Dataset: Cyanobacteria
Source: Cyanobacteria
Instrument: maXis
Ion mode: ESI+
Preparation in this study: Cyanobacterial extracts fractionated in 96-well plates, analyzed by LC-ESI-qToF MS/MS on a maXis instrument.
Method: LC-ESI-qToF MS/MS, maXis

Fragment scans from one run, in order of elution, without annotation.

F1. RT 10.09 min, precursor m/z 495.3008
495.3011	100
226.9511	12
362.9275	3
158.9646	2
242.2852	1
430.8965	1
492.5469	1
493.7670	1
108.0806	1
431.9362	1
493.5537	1
375.1978	1
271.3092	1
441.8248	1

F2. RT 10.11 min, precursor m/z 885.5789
495.2990	100
494.5641	32
413.2644	32
496.2988	25
495.5746	16
226.9513	13
158.9711	10
821.2417	6
414.2686	6
514.3139	6
527.3411	6
463.7876	6
522.5924	6
498.9125	6

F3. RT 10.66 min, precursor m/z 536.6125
536.6130	100
336.9244	15
226.9483	15
533.3732	14
490.8007	12
453.7878	11
533.3292	11
178.9880	10
533.8830	9
534.5638	9
158.9591	9
318.7947	9
282.2656	8
487.7936	8

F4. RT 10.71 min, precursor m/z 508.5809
508.5771	100
158.9625	12
226.9524	9
306.8925	7
371.1656	6
506.5527	6
101.0776	5
158.9811	5
432.9252	5
226.8935	4
308.8848	4
227.9500	4
453.7806	4
472.5338	4

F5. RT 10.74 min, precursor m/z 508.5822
508.5803	100
226.9494	11
374.8842	6
294.9343	5
506.5617	4
107.0813	3
202.1054	3
232.1308	3
492.2610	3
305.1701	3
254.9482	3
432.1052	3
506.2854	3
198.1859	3

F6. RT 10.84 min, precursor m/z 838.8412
226.9500	100
566.8859	46
702.8579	30
362.9285	23
430.9124	22
634.8804	17
158.9631	11
498.8993	10
704.8807	10
227.9495	9
561.0489	9
347.9296	9
516.7889	8
363.9249	8

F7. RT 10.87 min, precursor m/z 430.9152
226.9505	100
158.9635	28
428.3025	8
429.3119	8
428.3437	8
338.0474	8
237.0691	7
362.9323	7
159.9585	7
363.2494	7
242.9151	7
320.8683	6
184.8949	6
227.0309	6

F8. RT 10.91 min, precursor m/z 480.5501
480.5480	100
441.3020	6
156.1751	5
243.9445	5
411.0157	5
158.9683	4
226.9530	4
162.9402	4
442.3135	4
478.3702	4
176.9539	4
413.0034	4
225.9797	4
354.2474	4

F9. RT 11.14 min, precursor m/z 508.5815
508.5809	100
207.0563	7
201.0714	6
285.3059	6
371.1491	6
259.1736	6
266.7713	6
357.1423	6
257.8104	5
505.3248	5
478.8067	5
226.9520	5
475.2985	5
484.3976	5

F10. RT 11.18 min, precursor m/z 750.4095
709.3772	100
711.3775	58
710.3791	44
712.3826	31
226.9514	8
693.3394	6
713.3817	5

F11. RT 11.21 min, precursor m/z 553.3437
497.2784	100
498.2829	36
499.2840	11
550.6258	6
441.2172	6
551.6294	5

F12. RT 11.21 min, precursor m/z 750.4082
709.3772	100
710.3828	62
711.3804	56
712.3763	24
693.3485	7
226.9501	6
713.3738	6
695.3564	4

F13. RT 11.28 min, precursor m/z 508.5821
508.5803	100
506.5198	12
506.5696	11
340.1047	8
258.3095	8
373.1768	8
242.9285	7
256.2822	7
371.1610	7
500.3455	7
505.4018	7
395.2208	6
506.4500	6
252.8841	6

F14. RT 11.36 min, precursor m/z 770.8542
226.9513	100
498.9070	53
430.9096	26
634.8815	21
418.0222	20
362.9288	19
417.0154	18
158.9673	18
566.8859	16
500.9175	14
770.8542	13
227.9599	13
474.0692	12
227.0648	10

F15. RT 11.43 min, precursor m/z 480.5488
478.7136	100
477.7102	88
329.0517	70
176.1191	68
478.5213	67
413.4101	66
436.9297	63
464.7065	60
159.0442	59
447.2865	59
474.4649	59
375.3442	58
311.2989	56
445.4854	56

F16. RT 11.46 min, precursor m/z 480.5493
478.7638	100
478.5029	61
477.5061	53
175.0352	52
477.7171	51
159.0457	49
343.3905	49
352.7801	49
235.9720	48
413.4473	48
318.7657	45
437.3758	45
227.0607	44
313.2907	44

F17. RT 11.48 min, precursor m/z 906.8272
227.0601	100
771.2183	35
703.2053	35
431.1173	26
363.1008	25
635.1812	24
295.0812	18
159.0356	18
499.1370	11
786.2561	11
495.5333	10
527.4979	10
355.0554	9
325.3307	9

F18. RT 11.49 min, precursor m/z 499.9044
227.0596	100
159.0409	28
363.1000	22
295.0854	10
364.1025	10
431.1125	9
321.0173	7
184.9983	6
206.0853	6
232.2030	6
184.9722	6
84.9899	5
365.1725	5
498.0403	5

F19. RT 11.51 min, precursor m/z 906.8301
227.0597	100
431.1161	41
703.1993	38
363.0988	26
635.1830	20
771.2181	20
567.1576	19
159.0408	14
499.1417	12
886.9803	11
404.6550	11
904.9788	10
226.9961	10
903.0083	10

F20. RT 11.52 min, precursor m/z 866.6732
227.0586	100
593.5588	62
533.5140	40
592.5519	25
567.1591	24
431.1200	18
363.0894	15
594.5662	15
520.4883	12
729.1281	12
161.0419	11
771.9020	11
697.0544	11
243.0413	11

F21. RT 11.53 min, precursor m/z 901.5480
227.0610	100
431.1209	94
363.1007	56
635.1803	56
159.0414	39
623.5463	37
771.2255	34
567.1651	33
703.1984	32
295.0836	26
499.1439	26
536.5029	25
564.5028	24
563.4927	23

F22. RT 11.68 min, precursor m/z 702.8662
226.9497	100
430.9129	100
362.9279	57
566.8846	30
158.9632	29
699.4899	28
634.8912	25
498.8968	22
698.9830	18
431.9149	18
227.9482	13
499.9016	13
453.5356	12
90.9740	12

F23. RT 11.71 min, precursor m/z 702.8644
430.9112	100
226.9499	96
362.9280	34
158.9642	28
498.9037	16
566.8781	16
699.4878	16
698.9957	11
569.8938	10
381.3798	10
697.4671	8
698.4856	8
148.9359	8
217.1253	8

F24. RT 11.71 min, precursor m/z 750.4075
709.3790	100
711.3786	55
710.3848	48
712.3795	23
226.9484	15
695.3588	13
693.3491	13
694.3497	12
747.8495	11
362.9257	9
158.9628	9
446.3755	8
566.8809	7
201.2520	5

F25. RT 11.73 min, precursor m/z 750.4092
709.3768	100
710.3856	45
711.3837	41
712.3849	35
226.9496	12
713.3834	10
693.3617	9
747.8574	8
746.8273	7
589.2501	7
748.6797	5
548.3386	5
706.9993	4
277.1931	4

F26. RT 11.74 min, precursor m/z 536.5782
536.5787	100
284.2950	23
533.8337	16
534.5950	16
326.3478	15
336.9300	12
158.9839	12
534.5623	12
114.0947	10
493.5573	10
240.2649	9
156.1632	9
268.9633	9
96.9252	9

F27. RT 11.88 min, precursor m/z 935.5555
935.5425	100
503.2408	64
226.9471	61
537.2184	37
504.2393	33
606.2684	24
430.9091	22
613.2318	22
614.2331	21
694.2971	17
607.2426	17
538.2327	16
634.8798	14
693.2961	14

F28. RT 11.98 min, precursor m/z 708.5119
495.3869	100
551.4658	46
663.6169	43
664.6152	34
496.3872	33
439.3109	21
227.0083	21
552.4680	20
159.0033	19
608.5490	13
607.5367	12
574.6888	9
704.5957	8
371.2603	8

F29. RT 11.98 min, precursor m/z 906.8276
227.0069	100
363.0143	39
903.7930	39
904.7637	37
431.0161	35
635.0345	34
771.0337	28
703.0355	21
159.0025	19
904.8077	19
567.0289	18
825.7393	18
499.0240	17
592.4161	15

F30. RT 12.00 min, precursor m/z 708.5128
708.5137	100
663.4555	92
664.4581	55
495.2677	47
551.3315	23
496.2723	19
439.2027	16
552.3292	12
607.3910	12
226.9504	9
665.4648	7
497.2732	6
608.3953	5
440.2066	4

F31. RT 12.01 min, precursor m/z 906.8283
226.9509	100
770.8503	38
362.9256	37
904.5780	31
702.8609	26
158.9630	21
294.9343	20
886.5588	19
903.5624	19
498.9065	17
825.5335	16
885.5527	16
566.8964	16
227.9569	15

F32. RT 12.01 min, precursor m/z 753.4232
685.4364	100
686.4436	55
711.3843	33
709.3819	20
710.3874	18
687.4396	13
685.5142	9
226.9517	8
750.5197	7
712.3740	7
693.3255	7
269.0951	7
253.1538	6
300.8892	6

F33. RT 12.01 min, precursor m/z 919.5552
537.2263	100
919.5624	66
613.2421	35
226.9515	33
614.2465	26
645.2659	25
591.2593	23
901.5479	19
902.5566	17
263.1260	17
787.8770	17
537.2939	16
504.2677	15
538.2295	14

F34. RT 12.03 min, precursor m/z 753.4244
685.5983	100
710.5571	32
711.5526	29
709.5480	28
712.5559	25
686.6030	24
687.6043	19
688.5911	12
159.0070	7
751.6615	6
703.6268	6
363.0121	6
227.0032	5
695.5145	5

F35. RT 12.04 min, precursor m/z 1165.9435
685.6006	100
686.6053	67
227.0080	29
363.0117	23
687.6067	17
158.9978	16
508.7091	12
295.0114	12
894.7836	12
228.0083	9
488.9852	9
500.0139	9
682.1183	9
499.0233	8

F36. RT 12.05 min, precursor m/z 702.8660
227.0596	100
431.1212	71
159.0404	52
363.0968	35
499.1385	30
551.5909	25
567.1691	16
663.7673	14
495.5094	14
567.1550	13
686.7670	11
439.3981	10
228.0627	9
664.7574	8

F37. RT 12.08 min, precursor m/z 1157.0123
494.8000	100
495.7998	28
227.0566	16
685.7644	16
431.1231	14
499.1375	11
966.3730	11
715.1053	10
826.7057	9
1023.3843	9
684.5972	8
363.0963	8
611.0864	8
925.0562	8

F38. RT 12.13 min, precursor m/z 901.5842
591.5434	100
227.0582	77
563.5382	46
592.5477	42
559.5052	27
564.5360	26
624.5951	24
431.1241	20
623.5843	20
593.5660	19
461.4552	17
531.4991	17
635.1776	16
703.1903	16

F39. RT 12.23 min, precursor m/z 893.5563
539.5041	100
540.5037	41
227.0614	19
570.5378	16
616.5712	15
541.5089	12
353.2592	10
295.0855	10
615.5616	10
617.5520	9
539.8125	9
542.4864	9
267.7505	8
891.1176	8

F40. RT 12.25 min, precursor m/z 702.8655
227.0588	100
431.1198	79
159.0410	35
363.0981	27
432.1207	20
567.1629	20
499.1420	17
364.1013	14
228.0591	11
633.7313	10
669.8043	10
431.1765	10
435.1168	9
497.1932	8

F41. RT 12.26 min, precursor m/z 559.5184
227.0620	100
159.0401	90
557.7122	76
233.0416	72
425.3375	70
295.0784	68
516.7634	51
556.5999	49
421.0876	48
556.1069	47
423.0874	42
217.0218	41
519.6593	41
557.3705	41

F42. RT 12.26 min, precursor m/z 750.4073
709.7226	100
711.7164	54
710.7311	35
712.7314	34
685.7769	21
747.2102	20
227.0647	17
159.0406	15
748.2078	13
295.0837	12
211.8559	11
159.0678	10
438.4995	10
478.1880	10

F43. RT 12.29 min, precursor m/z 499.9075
227.0047	100
159.0017	26
496.6945	14
363.0094	7
228.0080	7
431.0163	6
497.6844	6
295.0140	5
467.3855	5
497.4319	4
373.3573	4

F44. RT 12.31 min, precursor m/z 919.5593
537.3538	100
613.3883	56
645.4228	52
538.3588	25
646.4240	17
227.0048	16
539.3549	10
614.3886	10
591.4044	9
503.3635	8
647.4267	6
592.4034	6
917.7969	6
615.3889	5

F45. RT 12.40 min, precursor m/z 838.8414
226.9498	100
702.8566	43
430.9151	30
362.9250	25
634.8729	23
566.8931	22
158.9612	17
498.9047	17
838.8433	9
294.9403	8
770.8445	8
540.5670	8
703.8604	7
533.2535	7

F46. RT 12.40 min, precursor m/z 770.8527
226.9506	100
498.9001	30
158.9618	25
566.8899	22
362.9229	21
430.9104	20
634.8709	10
228.9481	8
227.9639	8
702.8652	7
568.8931	7
567.8937	6
137.9273	6
635.8804	6

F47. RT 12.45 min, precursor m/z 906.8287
362.9264	100
226.9487	77
770.8490	60
430.9130	41
903.5544	28
593.2640	23
902.5850	18
904.5676	17
592.2631	16
498.8955	15
703.8662	14
661.2935	13
227.9536	12
702.8601	12

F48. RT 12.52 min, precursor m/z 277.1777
277.1791	100
275.1218	9
154.1626	8
233.1457	8
140.9693	8
275.1637	8
214.7977	7
257.0574	7
275.0799	7
177.0844	7
211.9079	7
